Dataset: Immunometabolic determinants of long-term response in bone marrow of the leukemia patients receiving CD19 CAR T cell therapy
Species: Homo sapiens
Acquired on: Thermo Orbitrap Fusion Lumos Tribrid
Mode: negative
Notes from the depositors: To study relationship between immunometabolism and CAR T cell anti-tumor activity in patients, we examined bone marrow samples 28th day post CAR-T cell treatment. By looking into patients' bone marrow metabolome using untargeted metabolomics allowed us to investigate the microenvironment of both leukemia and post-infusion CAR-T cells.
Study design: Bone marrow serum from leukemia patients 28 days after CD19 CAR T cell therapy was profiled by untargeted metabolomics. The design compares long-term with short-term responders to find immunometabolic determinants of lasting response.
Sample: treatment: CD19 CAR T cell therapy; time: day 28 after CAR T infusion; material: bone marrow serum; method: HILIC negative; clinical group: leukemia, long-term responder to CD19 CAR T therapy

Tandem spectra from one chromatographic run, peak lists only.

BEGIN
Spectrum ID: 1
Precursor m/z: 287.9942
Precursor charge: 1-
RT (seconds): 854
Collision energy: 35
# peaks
59.0134	999
END

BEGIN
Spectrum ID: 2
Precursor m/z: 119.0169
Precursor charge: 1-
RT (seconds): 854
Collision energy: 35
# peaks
59.0134	999
END

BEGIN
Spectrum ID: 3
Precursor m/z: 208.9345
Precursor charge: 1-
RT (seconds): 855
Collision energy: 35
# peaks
68.9953	999;
112.9850	239
END

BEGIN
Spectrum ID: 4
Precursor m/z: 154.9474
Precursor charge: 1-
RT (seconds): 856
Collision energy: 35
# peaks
59.0134	999
END

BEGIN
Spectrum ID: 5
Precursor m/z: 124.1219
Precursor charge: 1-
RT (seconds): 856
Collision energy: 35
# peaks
41.9981	137;
48.0748	38;
48.9036	37;
61.9881	57;
66.0344	140;
75.0625	40;
94.0294	128;
124.1213	999
END

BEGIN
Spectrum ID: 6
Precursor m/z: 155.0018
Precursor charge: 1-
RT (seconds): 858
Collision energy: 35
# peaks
59.0134	999
END

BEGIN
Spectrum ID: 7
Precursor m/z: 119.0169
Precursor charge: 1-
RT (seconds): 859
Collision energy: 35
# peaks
59.0134	999
END

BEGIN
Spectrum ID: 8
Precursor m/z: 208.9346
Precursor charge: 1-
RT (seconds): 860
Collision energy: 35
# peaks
59.0136	47;
68.9953	999;
97.0656	46;
112.9850	267
END

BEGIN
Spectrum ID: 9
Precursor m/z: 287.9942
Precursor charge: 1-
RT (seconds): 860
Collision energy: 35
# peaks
59.0134	999
END

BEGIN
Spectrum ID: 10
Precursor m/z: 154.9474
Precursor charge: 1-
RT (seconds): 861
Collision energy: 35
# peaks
59.0134	999
END

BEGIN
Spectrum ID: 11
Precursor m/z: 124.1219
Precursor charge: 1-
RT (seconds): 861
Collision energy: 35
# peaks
41.9981	147;
62.9215	52;
66.0345	178;
66.0362	58;
94.0293	177;
124.1213	999
END

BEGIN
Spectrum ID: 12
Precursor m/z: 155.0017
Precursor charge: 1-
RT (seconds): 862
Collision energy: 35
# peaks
59.0134	999
END

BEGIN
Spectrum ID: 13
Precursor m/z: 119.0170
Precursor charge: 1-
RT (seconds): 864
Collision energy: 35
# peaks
59.0134	999
END

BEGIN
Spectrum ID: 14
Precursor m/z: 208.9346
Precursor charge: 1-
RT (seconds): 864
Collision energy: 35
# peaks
59.0135	46;
68.9954	999;
97.0655	62;
112.9850	235
END

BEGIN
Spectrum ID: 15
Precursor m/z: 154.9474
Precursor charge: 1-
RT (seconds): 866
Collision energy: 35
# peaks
59.0134	999
END

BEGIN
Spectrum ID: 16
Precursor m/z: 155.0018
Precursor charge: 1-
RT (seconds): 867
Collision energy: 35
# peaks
59.0134	999
END

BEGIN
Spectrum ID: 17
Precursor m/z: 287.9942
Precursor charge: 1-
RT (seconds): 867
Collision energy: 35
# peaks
59.0134	999
END

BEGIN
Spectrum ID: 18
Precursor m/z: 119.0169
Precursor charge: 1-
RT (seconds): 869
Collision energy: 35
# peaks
59.0134	999
END

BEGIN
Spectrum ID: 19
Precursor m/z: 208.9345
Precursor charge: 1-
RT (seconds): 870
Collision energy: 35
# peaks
59.0135	57;
68.9953	999;
112.9850	270;
154.9470	43
END

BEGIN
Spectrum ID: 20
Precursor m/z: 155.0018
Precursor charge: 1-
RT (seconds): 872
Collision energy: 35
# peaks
59.0134	999
END

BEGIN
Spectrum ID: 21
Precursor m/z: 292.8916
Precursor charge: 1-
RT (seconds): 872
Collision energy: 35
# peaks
71.0135	201;
96.9597	170;
136.0889	232;
177.0917	71;
192.1152	169;
193.1594	299;
205.1231	62;
214.9136	64;
220.1465	526;
221.1543	999;
232.9243	102;
236.1050	513;
249.1857	62;
274.8806	90
END

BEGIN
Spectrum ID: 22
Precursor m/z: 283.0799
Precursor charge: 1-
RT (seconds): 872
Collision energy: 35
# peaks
50.9174	171;
59.0135	307;
61.9880	129;
70.0540	135;
70.9546	118;
178.8724	136;
210.1856	153;
228.0221	164;
230.1901	132;
268.0560	406;
283.0794	999
END

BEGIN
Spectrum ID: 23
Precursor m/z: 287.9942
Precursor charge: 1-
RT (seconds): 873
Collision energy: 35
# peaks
59.0134	999
END

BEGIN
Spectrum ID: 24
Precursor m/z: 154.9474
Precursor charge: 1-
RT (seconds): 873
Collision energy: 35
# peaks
59.0134	999
END

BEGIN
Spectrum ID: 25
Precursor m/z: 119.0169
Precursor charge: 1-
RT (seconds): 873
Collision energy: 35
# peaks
59.0134	999
END

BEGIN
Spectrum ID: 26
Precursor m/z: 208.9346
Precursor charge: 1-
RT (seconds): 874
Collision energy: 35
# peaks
59.0134	48;
68.9953	999;
97.0654	49;
112.9850	207
END

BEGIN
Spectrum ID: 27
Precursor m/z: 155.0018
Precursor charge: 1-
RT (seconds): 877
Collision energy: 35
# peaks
59.0134	999
END

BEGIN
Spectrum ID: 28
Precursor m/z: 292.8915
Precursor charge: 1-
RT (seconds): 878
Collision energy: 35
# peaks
71.0136	183;
96.9598	167;
136.0891	217;
177.0919	74;
192.1154	192;
193.1596	317;
205.1232	61;
214.9139	78;
220.1467	476;
221.1545	999;
232.9247	67;
236.1053	529;
249.1861	71;
274.8805	73
END

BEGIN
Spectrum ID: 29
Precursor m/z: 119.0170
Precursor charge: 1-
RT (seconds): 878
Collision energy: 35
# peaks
59.0134	999
END

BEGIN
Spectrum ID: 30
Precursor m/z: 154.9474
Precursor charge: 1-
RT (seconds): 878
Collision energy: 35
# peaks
59.0134	999
END

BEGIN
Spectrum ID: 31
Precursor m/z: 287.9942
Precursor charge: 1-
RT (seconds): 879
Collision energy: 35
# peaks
59.0134	999
END

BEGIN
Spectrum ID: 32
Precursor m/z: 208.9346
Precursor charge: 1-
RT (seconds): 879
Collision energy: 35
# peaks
41.9982	43;
59.0135	47;
68.9953	999;
97.0655	63;
112.9850	238
END

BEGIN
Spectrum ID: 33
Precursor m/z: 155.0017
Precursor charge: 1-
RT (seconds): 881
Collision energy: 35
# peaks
59.0134	999
END

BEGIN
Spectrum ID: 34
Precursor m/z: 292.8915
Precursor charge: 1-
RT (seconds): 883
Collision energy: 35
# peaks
61.9880	40;
71.0135	183;
96.9597	196;
136.0890	216;
177.0920	64;
192.1153	189;
193.1594	322;
205.1227	54;
214.9135	44;
220.1465	501;
221.1543	999;
232.9246	41;
236.1051	489;
249.1855	72;
274.8804	63
END

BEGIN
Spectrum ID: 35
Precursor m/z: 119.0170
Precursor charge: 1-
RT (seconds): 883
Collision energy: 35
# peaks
59.0134	999
END

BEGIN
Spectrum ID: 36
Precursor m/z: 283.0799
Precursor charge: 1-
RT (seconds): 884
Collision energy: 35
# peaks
59.0136	199;
64.9389	155;
89.0239	125;
164.1664	132;
222.7729	141;
225.8506	142;
235.7499	129;
268.0558	490;
283.0792	999
END

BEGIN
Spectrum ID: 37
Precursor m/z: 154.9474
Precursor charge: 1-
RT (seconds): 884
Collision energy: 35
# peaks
59.0134	999
END

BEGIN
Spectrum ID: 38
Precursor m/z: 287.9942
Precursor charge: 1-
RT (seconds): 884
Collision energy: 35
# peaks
59.0134	999
END

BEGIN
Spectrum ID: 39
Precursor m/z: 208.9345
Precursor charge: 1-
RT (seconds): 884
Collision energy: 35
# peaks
59.0135	46;
68.9953	999;
112.9850	266
END

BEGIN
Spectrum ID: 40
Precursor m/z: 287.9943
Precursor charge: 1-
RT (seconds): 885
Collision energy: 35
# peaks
59.0134	999;
60.0168	124
END

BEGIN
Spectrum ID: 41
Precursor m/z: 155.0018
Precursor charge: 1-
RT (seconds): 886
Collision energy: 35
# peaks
59.0134	999
END

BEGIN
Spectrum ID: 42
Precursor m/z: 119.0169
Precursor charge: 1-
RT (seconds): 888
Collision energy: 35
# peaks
59.0134	999
END

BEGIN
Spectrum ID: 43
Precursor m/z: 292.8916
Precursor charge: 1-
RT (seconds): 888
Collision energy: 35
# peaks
71.0134	170;
96.9596	166;
136.0887	211;
177.0914	75;
192.1148	184;
193.1590	293;
205.1223	56;
214.9130	70;
220.1459	552;
221.1538	999;
232.9237	55;
236.1045	500;
249.1850	53;
274.8799	67
END

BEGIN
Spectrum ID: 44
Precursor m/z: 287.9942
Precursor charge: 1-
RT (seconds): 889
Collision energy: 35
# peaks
59.0134	999
END

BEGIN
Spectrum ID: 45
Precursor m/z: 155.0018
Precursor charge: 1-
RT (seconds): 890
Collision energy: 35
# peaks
59.0134	999
END

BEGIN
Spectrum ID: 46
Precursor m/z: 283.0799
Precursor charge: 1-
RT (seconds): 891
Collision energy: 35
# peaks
59.0135	263;
80.9649	140;
96.9233	127;
196.1616	126;
268.0566	253;
283.0793	999
END

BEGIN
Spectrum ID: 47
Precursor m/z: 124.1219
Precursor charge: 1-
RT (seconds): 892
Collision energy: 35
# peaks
41.9981	135;
61.9880	59;
66.0345	139;
71.9906	41;
94.0293	132;
124.1213	999
END

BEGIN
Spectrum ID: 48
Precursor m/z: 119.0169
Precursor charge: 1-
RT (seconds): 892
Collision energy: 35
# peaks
59.0134	999
END

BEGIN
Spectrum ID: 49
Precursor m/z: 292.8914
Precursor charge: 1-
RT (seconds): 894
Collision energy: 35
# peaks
71.0134	175;
96.9596	184;
136.0887	234;
177.0913	71;
192.1148	184;
193.1590	319;
205.1224	70;
214.9132	55;
220.1460	504;
221.1538	999;
232.9237	60;
236.1045	455;
249.1848	51;
274.8798	52
END

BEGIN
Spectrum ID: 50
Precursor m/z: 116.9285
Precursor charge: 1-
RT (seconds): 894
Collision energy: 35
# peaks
59.0134	45;
99.9253	999;
116.9280	614
END

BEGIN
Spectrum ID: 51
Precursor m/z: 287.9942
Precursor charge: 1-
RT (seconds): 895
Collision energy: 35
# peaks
59.0134	999
END

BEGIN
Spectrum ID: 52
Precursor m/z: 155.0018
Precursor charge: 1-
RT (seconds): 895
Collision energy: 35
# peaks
59.0134	999
END

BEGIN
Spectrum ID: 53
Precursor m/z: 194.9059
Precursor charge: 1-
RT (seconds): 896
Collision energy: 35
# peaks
41.9982	84;
59.0134	826;
61.0594	56;
68.9954	999;
76.9697	137;
87.0420	67;
88.0148	95;
88.0479	168;
89.0209	277;
101.0015	147;
112.0146	100;
112.9850	283;
113.0208	315;
114.0270	190;
116.9280	281;
176.8947	93;
177.9025	142;
194.9050	205
END

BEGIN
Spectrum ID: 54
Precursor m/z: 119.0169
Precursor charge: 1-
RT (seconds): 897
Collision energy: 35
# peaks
59.0134	999
END

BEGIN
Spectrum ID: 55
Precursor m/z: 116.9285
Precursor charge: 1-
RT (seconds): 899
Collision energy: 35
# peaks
59.0134	43;
99.9252	999;
116.9279	591
END

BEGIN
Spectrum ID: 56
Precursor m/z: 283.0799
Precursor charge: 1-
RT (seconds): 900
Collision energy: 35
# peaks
58.0849	140;
58.9760	127;
59.0135	186;
64.9331	134;
66.0651	116;
74.0583	169;
74.0741	125;
80.1145	124;
80.9648	293;
174.1572	141;
268.0559	209;
272.8420	146;
283.0793	999
END

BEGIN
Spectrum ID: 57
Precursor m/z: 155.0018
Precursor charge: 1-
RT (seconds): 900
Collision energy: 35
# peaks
59.0134	999
END

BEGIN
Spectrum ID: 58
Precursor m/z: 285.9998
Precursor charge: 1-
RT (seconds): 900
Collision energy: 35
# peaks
59.0135	999;
81.0917	115;
100.0283	105;
206.9055	112;
274.2137	120
END
